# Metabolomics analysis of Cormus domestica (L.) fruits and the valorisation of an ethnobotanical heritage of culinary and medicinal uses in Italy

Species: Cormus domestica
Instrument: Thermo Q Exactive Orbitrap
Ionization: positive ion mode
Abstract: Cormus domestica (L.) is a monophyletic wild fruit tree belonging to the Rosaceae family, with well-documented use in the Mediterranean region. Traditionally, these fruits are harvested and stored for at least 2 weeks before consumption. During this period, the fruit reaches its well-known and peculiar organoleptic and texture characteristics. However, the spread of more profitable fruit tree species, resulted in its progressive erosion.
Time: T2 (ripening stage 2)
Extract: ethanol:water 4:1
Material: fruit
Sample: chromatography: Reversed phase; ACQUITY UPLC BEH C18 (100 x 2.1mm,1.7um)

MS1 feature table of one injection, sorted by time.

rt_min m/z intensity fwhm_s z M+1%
10.44 361.235 2.0e6 3 1 23
10.45 346.271 1.4e6 2 - -
10.45 267.229 1.3e6 5 - -
10.45 357.203 3.4e6 3 1 23
10.45 553.256 1.1e6 2 1 41
10.46 315.253 3.2e6 3 1 16
10.46 149.023 1.7e6 8 - -
10.46 321.240 1.4e6 3 - -
10.47 245.226 5.3e6 2 1 19
10.47 311.306 4.2e6 2 - -
10.47 348.238 3.5e6 3 1 28
10.47 198.185 2.0e6 2 - -
10.47 380.187 1.9e6 2 - -
10.47 392.177 1.7e6 2 - -
10.47 156.138 1.6e6 2 - -
10.47 299.237 1.4e6 2 - -
10.47 170.154 1.4e6 2 - -
10.47 224.201 1.3e6 2 - -
10.48 370.232 1.0e7 2 1 20
10.48 318.219 9.3e6 4 1 21
10.48 581.501 8.3e6 2 1 44
10.48 388.182 4.6e6 2 1 19
10.48 339.337 2.6e6 2 1 17
10.48 184.169 1.7e6 2 - -
10.48 75.560 1.7e6 3 - -
10.48 432.203 1.5e6 3 1 23
10.48 142.122 1.3e6 2 - -
10.48 438.220 1.2e6 2 - -
10.48 210.185 1.2e6 2 - -
10.50 387.253 1.2e6 5 - -
10.51 438.379 5.5e6 3 1 27
10.51 482.405 5.4e6 5 1 27
10.51 526.431 4.8e6 5 1 29
10.51 394.352 4.8e6 3 1 24
10.51 570.457 3.1e6 5 1 32
10.51 350.326 2.2e6 3 1 24
10.51 614.483 2.2e6 5 1 43
10.51 377.326 2.1e6 4 1 23
10.51 658.509 1.4e6 5 1 36
10.51 151.096 1.4e6 4 - -
10.51 195.122 1.2e6 3 - -
10.51 277.214 2.5e6 2 1 15
10.51 421.328 1.4e6 3 - -
10.52 531.386 7.5e6 5 1 30
10.52 575.412 5.1e6 5 1 33
10.52 145.049 4.4e6 15 - -
10.52 267.647 3.2e6 2 2 29
10.52 433.365 3.2e6 2 1 29
10.52 619.438 2.9e6 5 1 38
10.52 663.465 2.0e6 5 1 41
10.52 326.245 1.5e6 4 1 23
10.52 707.491 1.1e6 5 - -
10.52 518.321 9.3e6 2 1 28
10.52 377.266 4.3e6 2 1 26
10.53 454.292 1.9e6 2 1 28
10.53 476.274 1.1e6 2 - -
10.54 352.216 3.0e6 2 1 17
10.54 306.219 2.0e6 2 - -
10.54 313.321 1.2e6 2 - -
10.54 337.271 8.7e6 2 1 20
10.54 297.279 2.4e6 2 1 24
10.54 461.360 1.5e6 3 1 33
10.55 481.313 2.3e6 2 1 28
10.56 149.023 1.3e6 4 - -
10.57 175.976 2.2e6 172 - -
10.57 337.307 1.8e6 2 - -
10.58 375.323 9.3e6 2 1 25
10.58 353.341 1.9e6 2 1 24
10.59 323.255 1.5e6 3 1 22
10.59 377.266 9.1e6 2 1 22
10.59 522.355 2.2e6 2 1 38
10.59 544.337 1.6e6 2 1 31
10.60 104.107 7.6e6 2 1 6
10.60 351.250 2.7e6 2 - -
10.60 537.355 2.1e6 2 1 35
10.61 141.958 1.3e6 12 - -
10.62 134.035 3.2e6 99 - -
10.62 306.279 2.8e6 4 1 21
10.62 88.991 1.4e6 170 - -
10.62 339.250 1.3e6 2 - -
10.63 328.261 8.3e6 4 1 21
10.63 311.255 6.0e6 2 1 18
10.63 725.480 1.5e6 2 1 41
10.63 105.040 1.5e6 97 - -
10.63 417.297 1.4e6 3 1 33
10.63 368.425 1.3e6 3 1 27
10.64 355.281 6.5e6 3 1 20
10.64 479.349 5.6e6 3 1 34
10.64 191.179 3.6e6 3 1 13
10.64 637.428 3.1e6 3 1 38
10.64 501.331 2.0e6 3 1 29
10.64 681.454 1.9e6 3 1 42
10.64 282.221 1.7e6 3 1 29
10.64 457.367 1.5e6 4 1 30
10.64 70.980 1.4e6 45 - -
10.64 549.376 4.5e6 2 1 30
10.64 593.402 3.6e6 2 1 42
10.64 461.323 3.2e6 2 1 32
10.64 632.473 1.3e6 2 1 41
10.64 588.446 1.3e6 2 1 37
10.64 500.394 1.1e6 2 1 29
10.64 544.421 1.1e6 2 - -
10.65 511.519 5.1e6 2 1 36
10.65 505.349 3.9e6 2 1 33
10.65 294.219 3.8e6 3 1 25
10.65 301.321 2.6e6 2 1 19
10.65 372.242 1.4e6 2 - -
10.65 340.216 7.4e6 2 1 17
10.65 405.334 3.8e6 3 1 31
10.65 346.233 1.6e6 2 - -
10.65 396.208 1.3e6 2 - -
10.66 316.261 1.4e6 3 - -
10.66 379.284 2.0e6 2 1 27
10.66 313.273 1.1e6 4 - -
10.67 401.266 4.6e6 2 1 24
10.67 177.164 1.8e6 3 - -
10.69 325.271 5.0e6 5 1 22
10.69 445.365 2.6e6 3 1 26
10.69 353.266 7.4e6 2 1 20
10.69 220.934 2.6e6 14 - -
10.69 589.427 2.4e6 6 - -
10.69 152.947 1.8e6 42 - -
10.70 369.297 1.1e7 3 1 22
10.70 501.376 5.2e6 6 1 28
10.70 145.049 4.2e6 4 - -
10.70 540.446 2.1e6 5 1 34
10.70 121.017 2.1e6 100 - -
10.70 496.420 1.9e6 3 1 36
10.70 408.368 1.9e6 5 - -
10.70 184.973 1.3e6 15 - -
10.70 584.472 1.3e6 6 - -
10.70 413.323 9.5e6 5 1 25
10.70 457.349 8.2e6 5 1 28
10.70 452.394 1.9e6 5 - -
10.71 290.245 5.1e6 2 1 13
10.71 149.023 1.5e6 9 - -
10.71 364.342 1.3e6 4 - -
10.71 268.263 6.2e6 2 1 16
10.72 325.322 1.9e6 2 - -
10.72 342.355 1.4e6 3 - -
10.72 390.198 9.8e6 3 1 22
10.72 434.218 3.9e6 3 1 26
10.72 440.236 3.3e6 3 1 26
10.72 583.027 2.7e6 2 - -
10.72 226.216 2.2e6 2 - -
10.72 582.523 1.9e6 2 - -
10.72 381.207 1.5e6 3 - -
10.72 184.169 1.3e6 2 - -
10.72 306.855 1.2e6 2 - -
10.72 170.154 1.1e6 2 - -
10.73 301.252 7.5e6 2 2 36
10.73 313.321 6.4e6 3 1 23
10.73 441.888 6.0e6 2 2 51
10.73 247.242 5.8e6 2 1 21
10.73 647.502 4.9e6 2 1 55
10.73 382.203 4.4e6 3 1 33
10.73 76.064 4.3e6 2 - -
10.73 70.569 4.1e6 2 - -
10.73 394.193 3.8e6 3 1 21
10.73 382.279 3.6e6 3 1 24
10.73 484.324 3.6e6 3 1 36
10.73 671.468 2.5e6 2 1 40
10.73 73.239 2.2e6 2 - -
10.73 198.185 1.9e6 2 - -
10.73 928.773 1.7e6 2 - -
10.73 212.201 1.4e6 2 - -
10.73 631.526 1.3e6 2 - -
10.73 663.475 1.2e6 2 - -
10.73 361.235 4.4e6 2 1 25
10.73 350.253 4.0e6 3 1 26
10.73 356.279 2.9e6 3 - -
10.73 502.206 2.1e6 3 1 30
10.73 633.454 1.9e6 5 1 42
10.73 497.362 1.3e6 2 - -
10.73 114.091 1.2e6 2 - -
10.73 574.535 1.1e6 2 - -
10.74 519.344 5.9e6 3 1 35
10.74 545.401 3.5e6 6 1 37
10.74 800.615 3.4e6 2 1 73
10.74 341.353 4.9e6 3 - -
10.74 449.359 3.0e6 3 1 32
10.74 249.185 3.0e6 3 - -
10.74 437.341 2.8e6 2 1 21
10.74 347.256 1.6e6 6 - -
10.75 447.344 3.2e6 3 - -
10.76 145.049 3.8e6 3 - -
10.76 379.282 6.9e6 2 1 22
10.76 415.236 1.2e6 2 - -
10.76 331.284 1.2e6 2 - -
10.77 573.532 2.0e6 2 - -
10.80 325.211 3.0e6 2 1 23
10.80 356.279 2.5e6 2 - -
10.80 319.194 2.1e6 2 1 19
10.80 343.161 1.4e6 2 - -
10.81 249.185 6.3e6 2 1 17
10.81 361.235 4.6e6 2 1 21
10.81 483.380 4.2e6 2 1 35
10.81 384.310 1.5e6 2 - -
10.81 265.180 1.2e6 2 - -
10.81 135.080 1.1e6 2 - -
